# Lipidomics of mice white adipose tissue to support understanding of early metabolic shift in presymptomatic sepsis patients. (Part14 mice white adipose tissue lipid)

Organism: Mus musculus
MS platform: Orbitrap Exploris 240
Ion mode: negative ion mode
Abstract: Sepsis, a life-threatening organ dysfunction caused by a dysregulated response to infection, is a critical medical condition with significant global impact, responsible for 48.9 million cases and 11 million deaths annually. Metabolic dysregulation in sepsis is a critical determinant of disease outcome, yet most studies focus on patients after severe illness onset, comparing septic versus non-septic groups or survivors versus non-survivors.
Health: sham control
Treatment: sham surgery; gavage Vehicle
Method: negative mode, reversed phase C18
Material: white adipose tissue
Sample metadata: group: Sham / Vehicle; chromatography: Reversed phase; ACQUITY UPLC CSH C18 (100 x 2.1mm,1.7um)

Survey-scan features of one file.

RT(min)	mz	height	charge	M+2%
8.05	1032.091	5.7e6	1	58
8.05	1030.093	4.3e6	-	-
8.06	1050.151	3.8e6	1	80
8.11	223.028	1.0e7	-	-
8.11	387.097	3.6e6	1	18
8.11	297.047	3.0e6	-	-
8.11	968.223	2.9e6	-	-
8.11	202.079	2.7e6	-	-
8.11	240.059	2.4e6	-	-
8.11	461.116	1.9e6	1	23
8.11	241.056	1.9e6	-	-
8.11	1035.089	1.9e6	1	-
8.12	951.234	8.2e7	1	79
8.12	313.078	3.0e7	1	14
8.12	239.060	2.0e7	-	-
8.12	1021.196	8.6e6	1	79
8.12	941.205	6.7e6	1	105
8.12	969.224	2.9e6	1	56
8.12	978.230	1.7e6	1	50
8.12	977.230	1.7e6	-	-
8.12	224.027	1.3e6	-	-
8.12	1019.221	1.2e6	1	-
8.13	1031.093	3.6e6	-	-
8.19	764.523	2.9e6	1	15
8.20	743.139	5.1e7	1	57
8.20	835.187	3.8e6	-	-
8.20	815.178	1.7e6	1	60
8.21	789.144	3.4e6	1	60
8.24	833.189	5.9e6	1	-
8.24	869.165	5.3e6	1	94
8.24	896.185	2.7e6	1	64
8.24	836.187	2.0e6	1	-
8.25	947.181	6.7e6	1	65
8.25	922.077	6.5e6	1	101
8.25	797.604	6.2e6	1	13
8.25	903.152	4.4e6	1	62
8.26	932.105	9.3e6	1	68
8.29	714.508	3.8e6	1	11
8.29	567.088	1.3e6	1	29
8.34	667.141	1.4e6	1	46
8.38	746.512	4.6e6	1	14
8.55	740.523	4.4e6	1	12
9.02	774.325	1.7e6	1	100
9.07	722.512	7.6e6	1	12
9.12	817.157	1.9e6	1	65
9.13	775.596	1.4e6	1	13
9.14	1006.124	1.3e6	1	77
9.22	748.528	1.6e6	1	12
9.26	778.560	3.5e6	1	12
9.53	698.513	1.3e6	1	15
9.58	972.106	3.6e6	1	51
9.58	961.212	3.3e6	1	63
9.58	970.108	3.0e6	1	-
9.58	980.135	2.5e6	1	100
9.59	804.575	5.7e6	1	14
9.59	962.077	1.3e6	1	60
9.60	1006.124	1.4e6	1	75
9.61	817.157	2.5e6	1	66
9.78	582.510	2.8e6	1	8
9.87	854.591	3.8e6	1	15
9.87	790.539	2.4e6	1	-
9.87	830.591	1.7e6	1	15
9.90	803.105	1.8e6	1	66
10.04	724.309	1.6e6	1	97
10.25	830.591	2.6e7	1	15
10.25	965.195	6.1e6	1	86
10.25	893.155	3.2e6	1	75
10.25	875.145	2.5e6	1	79
10.26	206.973	4.5e6	1	2
10.26	898.578	2.2e6	1	13
10.26	960.549	1.2e6	1	19
10.37	1025.161	6.1e6	1	93
10.38	679.496	1.3e6	1	10
10.41	750.325	1.7e6	1	100
10.53	1106.110	5.5e6	-	-
10.54	743.139	5.1e6	1	54
10.54	1108.108	3.4e6	1	-
10.55	817.157	1.2e6	-	-
10.57	1095.216	7.0e6	1	90
10.58	202.079	2.8e6	1	-
10.58	297.047	1.5e6	1	17
10.59	1025.252	5.3e7	1	96
10.59	239.060	1.0e7	-	-
10.59	766.539	9.0e6	1	14
10.59	1015.224	4.6e6	1	108
10.59	387.097	4.2e6	1	15
10.59	1042.242	2.6e6	1	104
10.59	1094.241	1.5e6	-	-
10.59	1093.240	1.3e6	-	-
10.59	240.059	1.3e6	1	-
10.59	1051.249	1.2e6	1	88
10.61	313.078	1.2e7	1	14
10.61	223.028	7.6e6	-	-
10.61	1118.137	3.1e6	1	28
10.62	1124.170	3.2e6	1	92
10.64	1117.139	4.5e6	-	-
10.65	1114.141	5.1e6	1	-
10.68	1116.139	6.0e6	-	-
10.68	1107.110	4.3e6	-	-
10.68	1104.112	3.7e6	1	-
10.68	742.539	1.6e6	-	-
10.69	1110.106	1.2e6	1	-
10.97	1025.252	2.3e6	1	83
11.01	705.512	4.7e6	1	11
11.04	206.973	2.6e6	-	-
11.04	776.341	2.5e6	-	-
11.04	786.369	2.0e6	1	65
11.05	1025.162	1.3e6	1	98
11.06	742.539	7.1e6	1	12
11.09	777.344	1.2e6	-	-
11.10	778.338	2.6e6	-	-
11.52	988.046	1.5e6	1	56
12.08	750.544	2.2e6	1	13
12.64	1046.124	3.1e6	1	59
12.64	1044.126	2.2e6	1	-
12.64	1054.156	1.9e6	1	104
12.65	1035.230	2.1e6	1	77
12.71	832.607	2.4e6	-	-
12.84	1100.089	1.2e6	1	-
12.85	1102.087	1.4e6	1	49
12.91	1011.200	2.9e6	1	85
13.08	1102.087	1.2e6	1	47
13.09	1029.194	1.6e6	1	58
13.09	1003.170	1.6e6	1	49
13.09	1001.171	1.3e6	1	-
13.10	1079.188	2.5e6	1	88
13.10	1139.153	1.5e6	1	83
13.13	965.195	1.5e7	1	87
13.13	875.144	5.9e6	1	72
13.13	1014.199	1.8e6	-	-
13.14	752.340	2.1e6	1	103
13.15	762.369	1.4e6	1	65
13.16	681.512	5.0e6	1	9
13.16	680.515	1.2e6	-	-
13.17	593.122	2.6e6	1	40
13.19	1190.158	4.0e6	1	54
13.20	1188.159	3.1e6	1	-
13.20	1116.266	2.7e6	1	98
13.20	297.047	2.5e6	1	21
13.20	1178.127	2.1e6	1	-
13.21	1099.271	1.4e8	1	99
13.21	239.060	4.5e7	-	-
13.21	223.028	3.6e7	-	-
13.21	313.078	1.6e7	1	16
13.21	1091.241	8.4e6	1	46
13.21	387.097	7.4e6	1	17
13.21	1089.242	5.9e6	1	-
13.21	240.059	5.6e6	1	-
13.21	224.027	4.9e6	1	-
13.21	241.056	4.4e6	-	-
13.21	1169.242	4.0e6	1	91
13.21	225.025	3.7e6	-	-
13.21	1180.123	3.2e6	1	78
13.21	1168.258	2.7e6	-	-
13.22	202.079	8.3e6	1	-
13.22	1115.211	4.1e6	1	85
13.22	203.087	2.4e6	-	-
13.23	1026.162	1.4e7	1	55
13.23	1071.167	6.7e6	1	87
13.23	1198.188	4.4e6	1	95
13.23	896.154	1.2e6	1	-
13.25	965.195	4.1e7	1	84
13.25	875.145	1.5e7	1	75
13.25	744.554	9.0e6	1	15
13.25	1167.259	3.0e6	-	-
13.25	803.105	3.0e6	1	64
13.26	1085.219	4.3e6	1	90
13.26	653.491	3.2e6	1	40
13.26	812.541	1.6e6	1	-
13.27	707.527	4.8e6	1	12
13.27	808.442	1.2e6	1	-
13.28	1011.200	8.8e6	1	89
13.28	1085.129	3.4e6	1	97
13.28	893.155	2.7e6	-	-
13.28	894.156	2.4e6	1	-
13.28	706.530	1.3e6	-	-
13.28	780.354	1.3e6	1	34
13.29	1176.179	3.0e6	-	-
13.30	1161.218	2.0e6	1	104
13.30	206.973	1.2e6	-	-
13.32	1082.187	1.4e6	1	23
13.33	1003.170	1.3e6	1	-
13.39	1231.203	1.3e6	1	-
13.42	1025.162	2.3e7	1	97
13.43	1139.154	2.8e6	1	99
13.43	1063.137	1.4e6	1	54
13.43	1088.155	1.2e6	1	88
13.43	1061.138	1.2e6	1	-
13.44	843.659	1.4e6	1	17
13.44	778.575	1.2e6	1	-
13.45	951.233	4.3e6	1	80
13.47	1011.200	8.3e6	1	87
13.51	1003.170	4.4e6	1	50
13.51	1001.171	3.7e6	1	-
13.51	1028.181	2.3e6	1	104
13.52	968.193	1.3e7	1	26
13.52	1079.187	4.8e6	1	93
13.52	1102.087	4.2e6	1	46
13.52	1100.089	3.5e6	1	-
13.52	1092.058	2.3e6	1	69
13.52	1091.060	1.9e6	-	-
13.52	1090.059	1.5e6	-	-
13.52	1110.117	1.4e6	1	-
13.56	951.234	2.7e7	1	79
13.56	1019.221	4.8e6	1	77
13.56	941.205	3.4e6	1	107
13.56	815.178	2.4e6	-	-
13.56	816.179	2.0e6	1	47
13.56	906.229	1.9e6	1	47
13.56	905.228	1.8e6	-	-
13.56	743.139	1.2e6	-	-
13.56	1040.122	1.2e6	1	97
13.58	1120.143	2.4e6	1	65
13.58	1118.143	1.4e6	1	-
13.58	1109.249	1.4e6	1	92
13.58	1128.174	1.2e6	1	102
13.59	876.145	9.2e6	1	49
13.59	728.559	1.6e6	1	10
13.60	965.195	2.8e7	1	84
13.60	875.145	1.0e7	-	-
13.60	803.105	1.9e6	1	77
13.60	893.155	1.3e6	-	-
13.60	894.156	1.3e6	1	55
13.62	1011.200	9.3e6	1	85
13.62	1254.148	2.1e6	1	70
13.62	1252.148	1.4e6	1	-
13.62	1266.169	1.4e6	-	-
13.63	223.028	3.7e7	-	-
13.63	1165.261	9.1e6	1	54
13.63	1163.263	6.0e6	1	-
13.63	202.079	6.0e6	1	-
13.63	224.027	5.3e6	1	-
13.63	1190.281	2.9e6	-	-
13.63	778.575	1.4e6	1	-
13.64	1173.290	1.1e8	1	-
13.64	239.060	3.4e7	-	-
13.64	313.078	1.8e7	1	13
13.64	857.674	1.6e7	1	16
13.64	240.058	4.8e6	1	-
13.64	1243.263	4.3e6	1	89
13.64	1191.282	3.8e6	1	63
13.64	225.025	3.8e6	-	-
13.64	297.047	3.6e6	1	16
13.64	241.056	3.5e6	-	-
13.64	387.097	2.9e6	1	18
13.64	1241.276	2.5e6	1	-
13.64	925.662	2.3e6	1	18
13.64	203.087	1.7e6	-	-
13.64	1200.287	1.4e6	1	50
13.65	1177.179	3.6e6	1	35
13.65	1175.182	3.2e6	-	-
13.65	1085.129	1.6e6	1	108
13.66	815.178	6.0e6	1	67
13.67	831.659	1.3e7	1	15
13.67	743.138	3.7e6	1	57
13.67	1264.176	2.6e6	1	-
13.67	1272.208	2.3e6	1	99
13.67	1262.179	1.8e6	1	-
13.68	1115.211	1.2e7	1	109
13.68	1025.161	7.1e6	1	92
13.68	899.646	2.2e6	1	-
13.68	1229.207	1.3e6	1	90
13.70	1159.237	1.6e6	1	-
13.73	206.973	1.2e6	-	-
13.74	683.527	2.5e6	1	11
13.74	1278.101	1.9e6	1	76
13.74	1277.100	1.4e6	-	-
13.79	905.228	8.6e6	-	-
13.79	1026.162	6.0e6	-	-
13.79	1025.161	5.7e6	-	-
13.80	815.178	1.6e7	1	70
13.80	593.122	9.6e6	1	35
13.80	906.229	8.0e6	1	51
13.80	743.139	3.6e6	1	55
13.80	639.128	3.3e6	1	46
13.80	1217.134	3.0e6	1	-
13.80	1019.221	2.2e6	1	69
13.81	709.543	1.6e6	1	14
13.82	949.163	1.5e6	1	87
13.86	965.195	6.3e6	1	86
13.86	875.145	1.9e6	1	78
13.86	1235.145	1.8e6	1	-
13.93	690.604	2.9e6	1	11
13.93	1336.197	1.7e6	1	-
13.94	1328.167	3.1e6	1	64
13.94	1327.170	1.9e6	-	-
13.94	1326.170	1.4e6	-	-
13.94	664.588	1.3e6	1	-
13.95	1247.309	7.5e7	1	-
13.95	223.028	2.1e7	-	-
13.95	313.078	1.6e7	1	12
13.95	239.060	1.5e7	-	-
13.95	743.139	1.0e7	1	51
13.95	965.195	7.4e6	1	98
13.95	1239.279	7.2e6	1	60
13.95	1055.244	7.0e6	1	88
13.95	1025.161	5.6e6	-	-
13.95	1237.280	5.3e6	1	-
13.95	202.079	5.2e6	1	-
13.95	297.047	3.7e6	-	-
13.95	1317.282	3.2e6	1	96
13.95	1264.297	2.6e6	1	-
13.95	224.027	2.6e6	1	-
13.95	1316.296	2.4e6	-	-
13.95	225.025	2.4e6	-	-
13.95	387.097	2.3e6	1	18
13.95	240.058	1.9e6	1	-
13.95	875.145	1.9e6	1	68
13.95	203.087	1.6e6	-	-
13.95	241.056	1.4e6	-	-
13.96	1115.211	1.3e7	1	109
13.96	1026.162	5.8e6	1	55
13.96	567.088	2.5e6	1	34
13.96	1315.295	1.7e6	-	-
13.96	1347.228	1.4e6	1	71
13.96	1098.202	1.4e6	1	63
13.97	845.675	7.4e6	1	16
13.97	913.662	1.4e6	1	-
14.01	1194.162	1.4e6	1	69
14.05	1055.245	5.5e6	1	100
14.05	1085.129	1.9e6	1	102
14.05	461.116	1.8e6	1	24
14.05	1157.167	1.7e6	1	95
14.06	1169.237	2.1e6	1	94
14.06	1093.220	1.5e6	1	59
14.06	1091.221	1.3e6	1	-
14.14	1025.162	2.9e6	1	97
14.18	1085.128	1.3e6	1	100
14.19	1205.261	1.4e6	1	-
14.20	1402.184	2.3e6	1	83
14.20	1400.183	1.2e6	1	-
14.21	743.139	1.3e6	1	51
14.22	1321.328	4.9e7	1	-
14.22	223.028	1.7e7	-	-
14.22	239.060	8.7e6	-	-
14.22	313.078	7.8e6	1	12
14.22	1313.298	5.5e6	1	63
14.22	1311.299	3.2e6	1	-
14.22	1339.321	2.7e6	1	76
14.22	224.027	2.5e6	1	6
14.22	202.079	2.4e6	1	-
14.22	297.047	2.3e6	-	-
14.22	1338.320	1.9e6	-	-
14.22	225.025	1.9e6	-	-
14.22	1389.314	1.5e6	1	-
14.22	387.097	1.4e6	1	23
14.22	240.058	1.2e6	1	-
14.23	1391.304	2.9e6	1	97
14.24	927.678	1.6e6	1	15
14.26	859.690	7.9e6	1	17
14.26	1410.216	1.3e6	1	-
14.29	1248.219	1.6e6	1	83
14.29	1159.166	1.2e6	1	-
14.33	1268.176	1.2e6	1	71
14.41	692.620	3.7e6	1	12
14.41	682.591	1.3e6	1	41
14.43	666.604	1.3e6	1	10
14.46	1465.325	2.3e6	1	84
14.46	1219.134	1.5e6	-	-
14.47	1395.348	3.1e7	1	-
14.47	223.028	1.5e7	-	-
14.47	239.060	6.9e6	-	-
14.47	313.078	4.0e6	1	13
14.47	1385.319	2.6e6	1	-
14.47	1412.335	1.9e6	1	-
14.47	224.027	1.8e6	1	8
14.47	297.047	1.5e6	-	-
14.47	202.079	1.5e6	1	-
14.47	225.025	1.5e6	-	-
14.47	1247.218	1.4e6	1	-
14.48	1476.206	1.7e6	1	87
14.60	1342.199	1.7e6	1	72
14.69	1469.367	1.7e7	1	-
14.69	223.028	8.9e6	-	-
14.69	239.060	3.9e6	-	-
14.69	313.078	2.4e6	1	13
14.69	1459.337	1.6e6	1	-
14.86	1416.221	1.3e6	1	79
14.89	1157.168	1.2e6	1	-
14.90	223.028	4.8e6	-	-
14.90	239.060	1.2e6	-	-
15.09	223.028	2.9e6	-	-
15.25	1447.965	1.4e6	1	45
15.27	223.028	1.7e6	-	-
21.02	235.926	1.3e6	1	-
21.03	248.960	1.9e6	-	-
21.03	316.948	1.8e6	1	-
21.04	362.941	1.2e6	1	12
21.04	452.922	1.2e6	1	4
21.80	235.926	1.4e6	1	-
21.80	249.978	1.3e6	1	-
